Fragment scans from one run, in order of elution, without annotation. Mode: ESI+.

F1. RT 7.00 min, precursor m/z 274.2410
Peak m/z | 88.080 | 104.068 | 105.082 | 106.088 | 122.096 | 124.983 | 133.925 | 137.101 | 147.117 | 157.100 | 159.085 | 163.994 | 173.133 | 175.054 | 181.062 | 182.103 | 187.908 | 203.174 | 212.238 | 212.254 | 213.250 | 215.088 | 218.157 | 219.119 | 229.191 | 256.264 | 259.115 | 274.245
norm. int. | 95 | 130 | 83 | 60 | 57 | 48 | 55 | 59 | 112 | 83 | 57 | 50 | 131 | 128 | 80 | 57 | 52 | 54 | 999 | 166 | 81 | 116 | 54 | 59 | 76 | 119 | 60 | 293

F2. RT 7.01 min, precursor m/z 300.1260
Peak m/z | 94.032 | 108.053 | 108.088 | 117.065 | 119.091 | 129.073 | 131.092 | 132.078 | 135.082 | 143.053 | 158.062 | 163.045 | 171.082 | 171.993 | 172.076 | 173.080 | 183.140 | 185.059 | 200.070 | 215.147 | 217.178 | 225.084 | 241.232 | 254.158 | 260.118 | 282.154 | 282.221 | 293.911
norm. int. | 23 | 21 | 28 | 23 | 26 | 128 | 31 | 16 | 52 | 20 | 37 | 27 | 14 | 15 | 999 | 204 | 36 | 18 | 22 | 18 | 18 | 15 | 20 | 95 | 17 | 86 | 32 | 18

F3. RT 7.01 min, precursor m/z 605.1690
Peak m/z | 149.025 | 157.045 | 157.052 | 189.053 | 207.066 | 208.066 | 213.137 | 215.098 | 247.101 | 265.109 | 266.110 | 276.735 | 355.082 | 355.110 | 363.100 | 370.214 | 381.124 | 382.124 | 395.106 | 413.124 | 414.127 | 414.143 | 475.233 | 483.130 | 532.188 | 569.179 | 587.178 | 588.185
norm. int. | 142 | 33 | 20 | 39 | 582 | 34 | 18 | 39 | 33 | 503 | 43 | 19 | 281 | 18 | 26 | 21 | 25 | 22 | 19 | 999 | 162 | 30 | 19 | 18 | 24 | 24 | 69 | 43

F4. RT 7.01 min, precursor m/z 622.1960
Peak m/z | 136.070 | 149.021 | 157.050 | 178.128 | 207.066 | 208.068 | 234.102 | 247.102 | 265.109 | 265.130 | 266.101 | 266.111 | 278.144 | 297.043 | 355.084 | 355.150 | 356.082 | 381.118 | 413.124 | 414.126 | 414.147 | 415.288 | 541.176 | 565.126 | 570.184 | 570.751 | 587.172 | 587.806
norm. int. | 40 | 46 | 70 | 39 | 531 | 49 | 30 | 36 | 611 | 32 | 31 | 72 | 34 | 34 | 188 | 30 | 34 | 97 | 999 | 179 | 51 | 27 | 31 | 35 | 49 | 33 | 181 | 33

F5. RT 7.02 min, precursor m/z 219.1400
Peak m/z | 91.056 | 103.058 | 105.067 | 107.083 | 117.072 | 119.087 | 121.071 | 121.102 | 121.112 | 133.061 | 133.102 | 135.118 | 145.099 | 147.082 | 149.103 | 159.121 | 160.124 | 161.095 | 161.128 | 173.102 | 174.120 | 187.109 | 187.120 | 201.050 | 203.144 | 204.091 | 204.150 | 205.086
norm. int. | 117 | 100 | 79 | 42 | 44 | 256 | 81 | 254 | 52 | 70 | 322 | 49 | 134 | 54 | 44 | 56 | 44 | 79 | 67 | 83 | 48 | 54 | 62 | 65 | 999 | 56 | 75 | 57

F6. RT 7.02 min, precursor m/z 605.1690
Peak m/z | 149.026 | 157.049 | 171.046 | 189.069 | 207.069 | 208.065 | 208.077 | 265.107 | 265.128 | 266.114 | 298.047 | 335.117 | 336.120 | 355.080 | 355.090 | 356.095 | 381.121 | 395.111 | 413.122 | 413.145 | 414.130 | 430.147 | 454.171 | 523.119 | 541.173 | 586.433 | 587.174 | 605.173
norm. int. | 198 | 71 | 55 | 75 | 725 | 44 | 57 | 763 | 37 | 92 | 34 | 32 | 39 | 231 | 77 | 50 | 55 | 96 | 999 | 222 | 203 | 49 | 34 | 40 | 35 | 37 | 77 | 63

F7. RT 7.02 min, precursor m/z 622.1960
Peak m/z | 123.090 | 149.027 | 207.068 | 208.068 | 215.086 | 265.109 | 266.115 | 277.064 | 277.144 | 322.143 | 355.093 | 355.105 | 356.198 | 363.106 | 381.126 | 413.123 | 414.130 | 421.152 | 461.708 | 471.164 | 476.704 | 521.402 | 542.177 | 565.302 | 569.182 | 581.228 | 587.177 | 588.178
norm. int. | 53 | 62 | 511 | 81 | 43 | 517 | 124 | 46 | 50 | 45 | 165 | 51 | 47 | 47 | 73 | 999 | 179 | 76 | 49 | 76 | 60 | 54 | 47 | 43 | 43 | 71 | 235 | 72

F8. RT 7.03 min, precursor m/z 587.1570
Peak m/z | 117.020 | 129.064 | 149.023 | 149.097 | 175.048 | 189.057 | 207.066 | 208.062 | 247.094 | 247.107 | 259.169 | 265.107 | 266.115 | 297.049 | 305.060 | 355.084 | 356.074 | 356.091 | 363.110 | 364.103 | 413.129 | 414.127 | 440.394 | 483.189 | 488.318 | 527.194 | 541.183 | 587.164
norm. int. | 74 | 77 | 508 | 129 | 87 | 120 | 819 | 144 | 126 | 145 | 75 | 185 | 87 | 89 | 70 | 675 | 80 | 225 | 100 | 77 | 999 | 341 | 72 | 79 | 87 | 89 | 72 | 244

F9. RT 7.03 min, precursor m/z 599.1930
Peak m/z | 189.056 | 207.060 | 207.069 | 215.056 | 229.044 | 229.054 | 230.053 | 246.126 | 257.135 | 265.096 | 265.111 | 266.103 | 292.163 | 300.236 | 368.072 | 381.278 | 387.810 | 419.214 | 452.852 | 461.133 | 479.139 | 479.160 | 480.154 | 491.149 | 504.202 | 542.180 | 589.360 | 590.819
norm. int. | 116 | 98 | 389 | 101 | 352 | 192 | 111 | 154 | 88 | 269 | 999 | 91 | 91 | 119 | 86 | 88 | 134 | 76 | 109 | 91 | 90 | 291 | 167 | 78 | 78 | 78 | 88 | 99

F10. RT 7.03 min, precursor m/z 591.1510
Peak m/z | 149.030 | 152.158 | 167.038 | 179.030 | 213.207 | 229.047 | 229.072 | 261.162 | 281.102 | 291.135 | 322.163 | 323.115 | 363.103 | 363.120 | 376.247 | 385.080 | 402.206 | 411.299 | 430.230 | 432.195 | 435.122 | 436.238 | 545.205 | 555.293 | 567.686 | 573.268 | 574.330 | 582.317
norm. int. | 209 | 485 | 243 | 340 | 299 | 333 | 999 | 480 | 175 | 181 | 186 | 192 | 500 | 735 | 260 | 539 | 181 | 299 | 186 | 277 | 593 | 186 | 186 | 231 | 322 | 491 | 305 | 226

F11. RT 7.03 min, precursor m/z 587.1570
Peak m/z | 105.043 | 133.029 | 148.018 | 149.023 | 157.048 | 189.049 | 189.055 | 207.067 | 247.101 | 253.147 | 265.114 | 277.080 | 280.158 | 297.038 | 298.047 | 339.090 | 355.072 | 355.088 | 356.082 | 358.091 | 363.104 | 378.217 | 413.124 | 414.131 | 491.685 | 524.292 | 531.316 | 564.372
norm. int. | 75 | 71 | 50 | 453 | 88 | 73 | 147 | 999 | 103 | 44 | 41 | 58 | 40 | 102 | 61 | 43 | 60 | 265 | 115 | 41 | 48 | 45 | 583 | 198 | 40 | 47 | 40 | 53

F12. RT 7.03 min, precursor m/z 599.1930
Peak m/z | 128.111 | 151.081 | 187.154 | 207.065 | 229.047 | 230.069 | 265.106 | 265.122 | 322.181 | 335.106 | 353.154 | 370.157 | 395.185 | 421.108 | 434.106 | 452.318 | 453.125 | 454.221 | 477.016 | 479.133 | 479.155 | 480.153 | 496.205 | 500.179 | 561.238 | 581.179 | 581.288 | 590.832
norm. int. | 84 | 82 | 77 | 211 | 396 | 127 | 999 | 325 | 91 | 127 | 82 | 136 | 77 | 96 | 96 | 132 | 77 | 77 | 84 | 93 | 899 | 205 | 100 | 93 | 121 | 212 | 157 | 121

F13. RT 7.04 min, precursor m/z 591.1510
Peak m/z | 133.082 | 149.023 | 179.031 | 189.094 | 195.060 | 207.055 | 207.067 | 229.044 | 229.061 | 229.085 | 251.118 | 269.100 | 275.130 | 284.239 | 363.103 | 363.121 | 368.220 | 385.089 | 413.114 | 413.246 | 417.851 | 436.139 | 455.099 | 469.259 | 505.377 | 546.288 | 548.281 | 582.813
norm. int. | 229 | 155 | 445 | 170 | 167 | 163 | 163 | 306 | 221 | 236 | 151 | 434 | 151 | 201 | 364 | 167 | 198 | 999 | 159 | 182 | 426 | 170 | 167 | 372 | 178 | 182 | 178 | 236

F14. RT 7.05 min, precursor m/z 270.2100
Peak m/z | 69.067 | 69.076 | 74.060 | 82.070 | 95.080 | 100.112 | 107.084 | 107.096 | 113.063 | 116.071 | 117.074 | 121.114 | 135.118 | 135.125 | 137.096 | 142.919 | 152.112 | 168.098 | 174.124 | 190.100 | 194.195 | 201.157 | 212.143 | 223.144 | 224.142 | 226.180 | 252.172 | 253.194
norm. int. | 62 | 147 | 185 | 74 | 65 | 109 | 84 | 131 | 74 | 999 | 138 | 59 | 109 | 82 | 59 | 72 | 82 | 127 | 92 | 92 | 115 | 105 | 135 | 66 | 74 | 74 | 131 | 92

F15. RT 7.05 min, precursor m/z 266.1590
Peak m/z | 93.073 | 95.092 | 97.067 | 120.999 | 123.081 | 126.974 | 136.127 | 146.101 | 149.026 | 154.103 | 182.104 | 185.126 | 194.095 | 195.104 | 203.156 | 207.095 | 208.117 | 210.128 | 222.130 | 222.141 | 223.132 | 223.143 | 236.144 | 237.153 | 238.128 | 239.177 | 251.167 | 266.156
norm. int. | 232 | 288 | 390 | 232 | 455 | 232 | 241 | 251 | 427 | 445 | 538 | 742 | 353 | 306 | 260 | 241 | 693 | 724 | 637 | 563 | 560 | 265 | 999 | 343 | 414 | 288 | 817 | 260

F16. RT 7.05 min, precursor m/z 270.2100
Peak m/z | 69.072 | 74.059 | 83.085 | 93.071 | 95.084 | 95.090 | 100.116 | 107.091 | 111.083 | 111.119 | 116.070 | 116.079 | 130.123 | 135.114 | 135.123 | 143.084 | 153.133 | 156.091 | 185.137 | 187.125 | 203.168 | 211.148 | 213.133 | 230.148 | 237.153 | 252.175 | 252.233 | 253.174
norm. int. | 155 | 202 | 188 | 352 | 155 | 211 | 759 | 258 | 211 | 266 | 999 | 412 | 146 | 401 | 611 | 178 | 380 | 188 | 188 | 155 | 240 | 249 | 169 | 197 | 292 | 502 | 277 | 169

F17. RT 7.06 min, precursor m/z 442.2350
Peak m/z | 183.173 | 222.011 | 240.232 | 241.237 | 285.291 | 286.292 | 323.235 | 360.010 | 405.066
norm. int. | 16 | 13 | 999 | 136 | 149 | 34 | 15 | 55 | 13

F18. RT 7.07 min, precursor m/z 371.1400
Peak m/z | 103.074 | 132.083 | 133.065 | 139.082 | 142.163 | 163.072 | 187.065 | 190.130 | 194.094 | 198.102 | 204.012 | 208.050 | 236.129 | 240.231 | 255.070 | 255.086 | 255.146 | 267.118 | 269.101 | 274.068 | 283.743 | 285.142 | 285.159 | 290.213 | 297.164 | 315.108 | 319.128 | 320.008
norm. int. | 247 | 333 | 285 | 333 | 999 | 304 | 238 | 285 | 314 | 323 | 466 | 419 | 323 | 806 | 247 | 875 | 314 | 447 | 542 | 238 | 266 | 238 | 238 | 894 | 247 | 770 | 437 | 304

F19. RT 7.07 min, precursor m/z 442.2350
Peak m/z | 183.172 | 222.012 | 240.233 | 241.236 | 285.291 | 286.292 | 323.236 | 360.010 | 405.071
norm. int. | 11 | 15 | 999 | 108 | 171 | 10 | 19 | 55 | 22

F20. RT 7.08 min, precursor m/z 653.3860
Peak m/z | 240.233 | 241.236 | 285.293 | 286.298 | 423.288 | 442.262 | 442.762 | 443.260 | 599.235 | 600.241 | 601.229 | 644.295 | 645.296
norm. int. | 999 | 131 | 45 | 10 | 12 | 68 | 32 | 12 | 230 | 39 | 15 | 117 | 17

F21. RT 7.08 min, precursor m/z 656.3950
Peak m/z | 206.047 | 240.231 | 241.235 | 307.273 | 445.270 | 446.274 | 447.273
norm. int. | 136 | 51 | 12 | 45 | 999 | 184 | 38

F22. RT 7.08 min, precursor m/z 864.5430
Peak m/z | 240.234 | 241.236 | 285.292 | 423.291 | 424.297 | 445.276 | 599.225 | 644.313 | 653.401 | 653.901 | 653.945 | 654.404 | 654.905 | 845.572 | 864.543
norm. int. | 95 | 10 | 5 | 40 | 9 | 18 | 7 | 12 | 285 | 196 | 5 | 87 | 22 | 6 | 999

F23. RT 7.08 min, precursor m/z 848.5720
Peak m/z | 240.234 | 241.236 | 241.252 | 243.243 | 332.727 | 402.690 | 413.235 | 423.289 | 424.293 | 425.289 | 426.285 | 426.306 | 427.270 | 427.295 | 445.268 | 446.280 | 447.269 | 542.102 | 564.927 | 608.265 | 665.197 | 665.554 | 738.587 | 755.450 | 775.795 | 827.027 | 828.479 | 848.574
norm. int. | 212 | 138 | 19 | 14 | 7 | 13 | 8 | 293 | 415 | 498 | 161 | 115 | 7 | 22 | 39 | 11 | 9 | 7 | 9 | 9 | 7 | 7 | 8 | 7 | 9 | 8 | 12 | 999

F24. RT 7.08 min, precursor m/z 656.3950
Peak m/z | 206.045 | 240.234 | 241.236 | 307.271 | 445.271 | 446.274 | 447.273
norm. int. | 138 | 50 | 12 | 33 | 999 | 205 | 36

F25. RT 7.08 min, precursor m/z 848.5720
Peak m/z | 240.233 | 241.235 | 242.242 | 423.288 | 424.292 | 424.309 | 425.290 | 425.324 | 426.291 | 427.283 | 427.299 | 445.279 | 481.209 | 539.212 | 561.166 | 612.735 | 663.498 | 669.582 | 681.845 | 719.867 | 725.993 | 736.535 | 827.940 | 830.401 | 830.429 | 832.479 | 840.644 | 848.573
norm. int. | 311 | 115 | 29 | 274 | 321 | 132 | 523 | 17 | 326 | 14 | 15 | 87 | 12 | 11 | 12 | 10 | 14 | 15 | 13 | 18 | 11 | 11 | 10 | 22 | 10 | 10 | 15 | 999

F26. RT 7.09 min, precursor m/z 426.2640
Peak m/z | 112.106 | 112.113 | 113.120 | 125.072 | 177.133 | 183.173 | 227.154 | 240.233 | 241.236 | 242.241 | 243.241 | 260.136 | 279.160 | 301.179 | 307.121 | 324.197 | 353.165
norm. int. | 11 | 37 | 11 | 11 | 10 | 17 | 13 | 255 | 999 | 102 | 57 | 19 | 15 | 12 | 13 | 13 | 15

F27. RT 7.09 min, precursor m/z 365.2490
Peak m/z | 96.087 | 126.054 | 126.936 | 133.105 | 134.100 | 146.110 | 157.110 | 182.191 | 195.099 | 223.176 | 225.167 | 231.133 | 233.148 | 239.107 | 240.233 | 241.235 | 241.245 | 262.216 | 265.152 | 277.148 | 284.148 | 305.145 | 307.272 | 307.284 | 308.273 | 324.156 | 324.193 | 325.197
norm. int. | 26 | 322 | 37 | 34 | 54 | 43 | 36 | 41 | 48 | 34 | 35 | 61 | 38 | 43 | 686 | 56 | 66 | 356 | 34 | 37 | 53 | 28 | 999 | 297 | 124 | 62 | 27 | 27

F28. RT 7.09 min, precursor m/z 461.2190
Peak m/z | 69.068 | 95.089 | 109.106 | 111.087 | 112.119 | 114.097 | 166.127 | 175.098 | 222.020 | 240.233 | 241.234 | 247.093 | 247.103 | 258.091 | 261.126 | 264.129 | 265.106 | 301.109 | 302.192 | 320.159 | 331.153 | 360.110 | 380.192 | 387.144 | 411.317 | 417.138 | 417.224 | 434.329
norm. int. | 31 | 22 | 32 | 28 | 23 | 20 | 22 | 29 | 999 | 679 | 70 | 28 | 31 | 27 | 39 | 43 | 45 | 20 | 32 | 24 | 25 | 24 | 23 | 26 | 22 | 23 | 21 | 31

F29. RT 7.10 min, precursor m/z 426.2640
Peak m/z | 93.075 | 100.112 | 112.111 | 112.117 | 114.091 | 114.101 | 116.073 | 124.121 | 127.107 | 240.233 | 241.235 | 242.238 | 243.233 | 243.247 | 245.091 | 255.104 | 256.135 | 267.031 | 302.213 | 308.184 | 313.094 | 326.137 | 340.213 | 386.204 | 387.172 | 391.159 | 400.176 | 415.228
norm. int. | 34 | 29 | 44 | 50 | 50 | 19 | 24 | 61 | 20 | 396 | 999 | 263 | 40 | 164 | 41 | 27 | 24 | 35 | 21 | 21 | 24 | 29 | 27 | 38 | 41 | 21 | 22 | 20

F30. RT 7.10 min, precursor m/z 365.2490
Peak m/z | 81.054 | 111.082 | 126.055 | 149.025 | 149.060 | 157.100 | 161.068 | 184.054 | 231.130 | 235.106 | 236.132 | 236.999 | 240.230 | 240.251 | 241.237 | 254.196 | 262.210 | 262.225 | 263.216 | 268.788 | 277.097 | 283.197 | 303.250 | 307.275 | 308.277 | 308.288 | 323.154 | 329.215
norm. int. | 82 | 120 | 573 | 120 | 144 | 107 | 101 | 85 | 142 | 93 | 88 | 75 | 409 | 107 | 142 | 70 | 155 | 136 | 72 | 142 | 187 | 90 | 82 | 999 | 120 | 127 | 88 | 223

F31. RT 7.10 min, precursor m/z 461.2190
Peak m/z | 91.055 | 121.103 | 139.073 | 161.106 | 175.112 | 207.068 | 215.127 | 215.150 | 222.023 | 240.236 | 241.240 | 251.109 | 253.124 | 265.111 | 273.159 | 276.748 | 293.187 | 299.674 | 319.171 | 320.219 | 322.064 | 351.186 | 379.123 | 379.206 | 421.184 | 421.199 | 430.261 | 461.213
norm. int. | 96 | 70 | 79 | 61 | 63 | 107 | 68 | 120 | 999 | 714 | 132 | 64 | 156 | 72 | 64 | 210 | 171 | 72 | 79 | 66 | 66 | 64 | 72 | 68 | 109 | 79 | 79 | 579

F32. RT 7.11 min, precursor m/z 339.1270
Peak m/z | 93.075 | 105.069 | 106.074 | 117.070 | 123.030 | 123.080 | 123.118 | 141.965 | 142.073 | 149.060 | 153.049 | 197.100 | 205.158 | 206.113 | 207.084 | 216.084 | 219.112 | 236.155 | 239.001 | 239.191 | 267.131 | 282.015 | 295.189 | 295.254 | 321.141 | 321.252 | 322.260 | 323.245
norm. int. | 388 | 569 | 374 | 361 | 472 | 597 | 485 | 388 | 347 | 347 | 458 | 374 | 374 | 430 | 569 | 374 | 541 | 541 | 402 | 500 | 708 | 693 | 388 | 597 | 361 | 374 | 569 | 999

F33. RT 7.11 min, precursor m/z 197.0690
Peak m/z | 77.043 | 86.039 | 97.010 | 99.036 | 99.995 | 100.004 | 101.005 | 111.023 | 111.029 | 112.032 | 112.042 | 113.046 | 115.052 | 115.104 | 127.019 | 127.028 | 140.030 | 141.032 | 141.043 | 141.067 | 142.131 | 153.038 | 156.069 | 168.085 | 178.084 | 182.089 | 182.108
norm. int. | 14 | 17 | 39 | 28 | 13 | 16 | 21 | 17 | 56 | 37 | 31 | 28 | 19 | 28 | 47 | 51 | 999 | 52 | 126 | 24 | 10 | 29 | 13 | 12 | 11 | 13 | 47

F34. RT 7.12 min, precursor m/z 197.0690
Peak m/z | 67.056 | 74.945 | 91.053 | 91.059 | 99.992 | 101.007 | 107.048 | 112.037 | 115.058 | 126.016 | 127.021 | 128.064 | 129.069 | 136.070 | 140.024 | 140.032 | 141.035 | 141.070 | 146.065 | 152.066 | 153.035 | 153.051 | 154.043 | 154.076 | 155.077 | 168.071 | 182.073 | 182.096
norm. int. | 27 | 32 | 37 | 76 | 34 | 113 | 49 | 43 | 66 | 37 | 114 | 29 | 29 | 72 | 644 | 999 | 305 | 47 | 35 | 28 | 80 | 29 | 59 | 29 | 71 | 28 | 29 | 89

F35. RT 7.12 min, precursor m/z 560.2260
Peak m/z | 149.026 | 207.059 | 207.073 | 238.147 | 265.110 | 266.110 | 280.158 | 288.098 | 296.146 | 336.178 | 337.186 | 345.762 | 388.175 | 460.332 | 478.791 | 491.395 | 502.208 | 502.237
norm. int. | 250 | 162 | 572 | 117 | 999 | 222 | 177 | 150 | 415 | 114 | 159 | 219 | 166 | 133 | 166 | 133 | 219 | 150

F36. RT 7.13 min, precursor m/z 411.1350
Peak m/z | 129.026 | 143.092 | 145.108 | 149.021 | 149.030 | 168.050 | 197.133 | 209.102 | 250.234 | 264.118 | 275.163 | 277.084 | 279.161 | 291.119 | 307.156 | 311.070 | 312.143 | 313.062 | 330.248 | 341.376 | 351.143 | 352.134 | 352.146 | 352.160 | 353.072 | 353.169 | 370.171 | 379.134
norm. int. | 210 | 105 | 99 | 368 | 261 | 99 | 120 | 198 | 90 | 105 | 120 | 126 | 162 | 234 | 240 | 96 | 99 | 108 | 114 | 108 | 999 | 133 | 191 | 96 | 501 | 144 | 129 | 369

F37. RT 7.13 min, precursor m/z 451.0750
Peak m/z | 140.084 | 146.117 | 149.023 | 149.033 | 150.036 | 160.080 | 170.996 | 171.014 | 172.012 | 205.053 | 206.058 | 207.066 | 208.071 | 210.093 | 217.129 | 219.108 | 229.047 | 230.043 | 230.060 | 263.093 | 264.096 | 265.110 | 313.138 | 320.054 | 337.145 | 352.222 | 390.014 | 411.171
norm. int. | 130 | 74 | 311 | 86 | 69 | 43 | 56 | 86 | 45 | 59 | 64 | 999 | 60 | 55 | 49 | 69 | 778 | 105 | 71 | 85 | 100 | 60 | 55 | 52 | 49 | 49 | 74 | 114

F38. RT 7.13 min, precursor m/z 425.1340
Peak m/z | 94.082 | 112.110 | 152.081 | 177.136 | 205.097 | 219.147 | 219.181 | 224.162 | 240.229 | 240.245 | 241.235 | 243.039 | 277.145 | 278.151 | 289.115 | 296.277 | 321.126 | 329.136 | 343.136 | 344.093 | 365.227 | 367.161 | 381.244 | 383.096 | 385.133 | 385.154 | 408.220 | 425.133
norm. int. | 199 | 248 | 375 | 215 | 143 | 243 | 160 | 143 | 458 | 999 | 587 | 210 | 216 | 243 | 221 | 171 | 143 | 171 | 519 | 182 | 342 | 248 | 149 | 143 | 221 | 508 | 166 | 219

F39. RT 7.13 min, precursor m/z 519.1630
Peak m/z | 89.059 | 114.092 | 133.086 | 151.077 | 164.083 | 185.079 | 193.121 | 197.039 | 197.050 | 203.117 | 242.185 | 247.103 | 253.118 | 256.091 | 305.103 | 305.116 | 323.151 | 336.296 | 345.219 | 350.130 | 365.129 | 365.188 | 367.251 | 396.284 | 433.153 | 433.875 | 478.101 | 501.231
norm. int. | 144 | 131 | 138 | 138 | 107 | 208 | 131 | 346 | 171 | 195 | 128 | 198 | 287 | 131 | 161 | 124 | 999 | 185 | 154 | 151 | 114 | 185 | 111 | 245 | 292 | 124 | 154 | 134

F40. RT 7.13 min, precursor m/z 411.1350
Peak m/z | 89.059 | 100.113 | 121.065 | 126.122 | 128.106 | 149.022 | 149.034 | 185.076 | 189.057 | 193.130 | 207.066 | 233.162 | 247.210 | 252.143 | 263.095 | 266.257 | 291.131 | 307.144 | 309.126 | 311.069 | 330.286 | 351.124 | 351.137 | 352.148 | 353.074 | 364.248 | 393.198 | 411.129
norm. int. | 199 | 170 | 180 | 155 | 180 | 999 | 330 | 160 | 534 | 248 | 447 | 350 | 160 | 155 | 248 | 214 | 267 | 238 | 364 | 165 | 238 | 245 | 795 | 248 | 228 | 199 | 199 | 257

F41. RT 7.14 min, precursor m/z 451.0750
Peak m/z | 108.080 | 147.055 | 149.025 | 150.030 | 151.073 | 163.113 | 175.112 | 185.055 | 189.049 | 205.079 | 207.062 | 208.060 | 214.098 | 229.049 | 230.050 | 233.087 | 245.096 | 263.092 | 287.247 | 319.221 | 322.115 | 323.743 | 333.122 | 379.180 | 405.239 | 408.247 | 411.125 | 411.179
norm. int. | 59 | 64 | 651 | 130 | 73 | 57 | 70 | 70 | 85 | 68 | 740 | 110 | 70 | 999 | 129 | 63 | 59 | 99 | 179 | 101 | 94 | 75 | 129 | 71 | 123 | 68 | 63 | 95

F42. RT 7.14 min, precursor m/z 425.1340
Peak m/z | 70.065 | 114.092 | 121.071 | 121.099 | 132.098 | 149.021 | 229.164 | 236.040 | 240.237 | 241.246 | 242.236 | 242.247 | 277.146 | 280.831 | 285.142 | 287.096 | 303.098 | 306.218 | 307.141 | 319.177 | 343.201 | 367.114 | 367.132 | 379.215 | 385.156 | 385.200 | 402.111 | 407.288
norm. int. | 283 | 264 | 283 | 213 | 251 | 238 | 342 | 200 | 463 | 767 | 242 | 271 | 541 | 509 | 264 | 238 | 219 | 322 | 213 | 258 | 206 | 422 | 345 | 193 | 999 | 258 | 219 | 213

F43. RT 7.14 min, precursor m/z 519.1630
Peak m/z | 89.063 | 114.093 | 133.084 | 143.112 | 197.043 | 207.068 | 207.080 | 229.045 | 247.099 | 266.236 | 302.078 | 305.100 | 323.147 | 329.948 | 340.255 | 345.134 | 353.301 | 355.144 | 364.723 | 372.703 | 385.195 | 415.354 | 430.270 | 447.297 | 475.202 | 501.256 | 502.258 | 502.285
norm. int. | 346 | 254 | 285 | 273 | 409 | 403 | 285 | 273 | 236 | 378 | 292 | 645 | 999 | 279 | 261 | 310 | 236 | 279 | 242 | 292 | 298 | 261 | 310 | 558 | 249 | 664 | 310 | 316

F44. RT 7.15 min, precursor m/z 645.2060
Peak m/z | 93.932 | 147.106 | 149.023 | 157.053 | 207.066 | 247.099 | 248.105 | 257.269 | 265.108 | 265.123 | 305.065 | 335.114 | 335.123 | 345.088 | 363.107 | 397.128 | 413.117 | 413.132 | 413.199 | 422.200 | 437.127 | 475.232 | 479.162 | 506.348 | 518.253 | 543.224 | 599.308 | 628.332
norm. int. | 48 | 48 | 207 | 73 | 999 | 149 | 69 | 52 | 197 | 89 | 67 | 66 | 185 | 49 | 68 | 62 | 51 | 65 | 78 | 102 | 49 | 57 | 95 | 110 | 59 | 65 | 100 | 52

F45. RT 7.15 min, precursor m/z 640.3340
Peak m/z | 167.077 | 221.116 | 229.069 | 265.101 | 269.097 | 381.137 | 417.162 | 435.115 | 435.133 | 456.285 | 483.287 | 483.308 | 493.175 | 494.151 | 494.180 | 500.349 | 517.390 | 564.251 | 564.411 | 579.264 | 582.273 | 597.901 | 610.370 | 611.328 | 611.828 | 612.652 | 615.480 | 635.069
norm. int. | 159 | 187 | 347 | 198 | 324 | 297 | 181 | 999 | 897 | 154 | 159 | 165 | 599 | 159 | 253 | 203 | 225 | 253 | 214 | 165 | 236 | 165 | 159 | 401 | 209 | 159 | 214 | 181

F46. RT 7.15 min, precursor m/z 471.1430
Peak m/z | 100.115 | 149.025 | 171.074 | 173.098 | 189.055 | 207.066 | 232.117 | 247.102 | 259.090 | 260.115 | 265.108 | 266.108 | 267.217 | 297.036 | 301.052 | 306.136 | 308.166 | 314.042 | 317.265 | 323.116 | 344.190 | 355.077 | 356.194 | 372.219 | 389.289 | 390.183 | 443.270 | 454.256
norm. int. | 48 | 385 | 58 | 59 | 139 | 999 | 87 | 78 | 47 | 76 | 727 | 73 | 60 | 102 | 67 | 52 | 42 | 45 | 45 | 39 | 60 | 171 | 106 | 45 | 71 | 74 | 74 | 51

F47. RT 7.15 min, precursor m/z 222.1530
Peak m/z | 79.052 | 81.072 | 91.058 | 93.071 | 96.978 | 97.969 | 98.058 | 112.077 | 119.086 | 123.086 | 126.095 | 131.084 | 135.079 | 138.089 | 149.096 | 152.107 | 163.125 | 165.070 | 166.132 | 167.067 | 176.049 | 192.177 | 206.098 | 206.161 | 207.104 | 208.097 | 208.111 | 208.119
norm. int. | 264 | 188 | 721 | 170 | 141 | 174 | 198 | 264 | 151 | 217 | 186 | 170 | 368 | 386 | 184 | 162 | 250 | 278 | 198 | 146 | 174 | 165 | 405 | 410 | 999 | 188 | 148 | 177

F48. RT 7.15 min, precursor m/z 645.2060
Peak m/z | 114.964 | 143.072 | 149.026 | 157.047 | 166.094 | 169.095 | 189.055 | 207.063 | 207.074 | 208.068 | 208.078 | 247.100 | 265.100 | 265.115 | 268.122 | 304.270 | 334.100 | 355.083 | 413.114 | 425.045 | 489.073 | 524.050 | 524.197 | 573.308 | 582.402 | 587.169 | 609.267 | 636.958
norm. int. | 88 | 94 | 651 | 102 | 179 | 128 | 344 | 999 | 983 | 422 | 229 | 808 | 384 | 785 | 131 | 154 | 97 | 114 | 188 | 159 | 108 | 105 | 131 | 122 | 111 | 131 | 94 | 94

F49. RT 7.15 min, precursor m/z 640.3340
Peak m/z | 163.106 | 202.168 | 269.108 | 309.195 | 347.129 | 348.955 | 362.133 | 383.184 | 389.185 | 391.153 | 396.158 | 396.193 | 411.190 | 420.334 | 435.106 | 435.138 | 436.123 | 469.741 | 493.165 | 498.320 | 513.166 | 519.309 | 529.335 | 548.181 | 577.811 | 600.281 | 611.348 | 622.324
norm. int. | 199 | 146 | 212 | 190 | 239 | 137 | 194 | 217 | 150 | 464 | 159 | 464 | 150 | 261 | 178 | 999 | 305 | 146 | 385 | 199 | 146 | 150 | 155 | 194 | 146 | 186 | 323 | 146

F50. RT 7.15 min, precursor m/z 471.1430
Peak m/z | 149.025 | 149.036 | 158.104 | 161.142 | 172.116 | 189.057 | 207.067 | 207.131 | 210.233 | 215.046 | 230.161 | 249.100 | 265.109 | 266.114 | 299.208 | 349.146 | 361.213 | 363.106 | 370.210 | 371.195 | 387.323 | 389.189 | 390.192 | 414.148 | 425.158 | 427.138 | 431.199 | 442.297
norm. int. | 563 | 95 | 77 | 61 | 75 | 296 | 999 | 71 | 90 | 75 | 53 | 70 | 655 | 102 | 63 | 57 | 58 | 76 | 71 | 125 | 59 | 77 | 76 | 53 | 106 | 59 | 62 | 59

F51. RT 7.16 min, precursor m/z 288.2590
Peak m/z | 70.065 | 71.083 | 77.041 | 88.076 | 89.082 | 91.058 | 97.027 | 103.052 | 106.087 | 107.084 | 117.871 | 130.085 | 158.100 | 163.122 | 177.096 | 201.157 | 203.978 | 206.187 | 228.100 | 229.092 | 229.106 | 230.158 | 231.136 | 241.997 | 242.247 | 246.165 | 253.107 | 288.259
norm. int. | 78 | 57 | 35 | 534 | 57 | 37 | 43 | 47 | 999 | 51 | 37 | 68 | 43 | 45 | 38 | 71 | 52 | 47 | 72 | 49 | 47 | 49 | 39 | 37 | 121 | 51 | 42 | 76

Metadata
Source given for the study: cover crops
Preparation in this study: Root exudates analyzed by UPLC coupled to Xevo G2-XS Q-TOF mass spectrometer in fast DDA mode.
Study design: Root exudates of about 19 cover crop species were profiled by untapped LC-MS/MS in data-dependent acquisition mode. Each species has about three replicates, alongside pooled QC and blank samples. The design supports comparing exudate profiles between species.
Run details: material: root exudate
Project: CoverCrop RootExudates LCMS/MS DDA
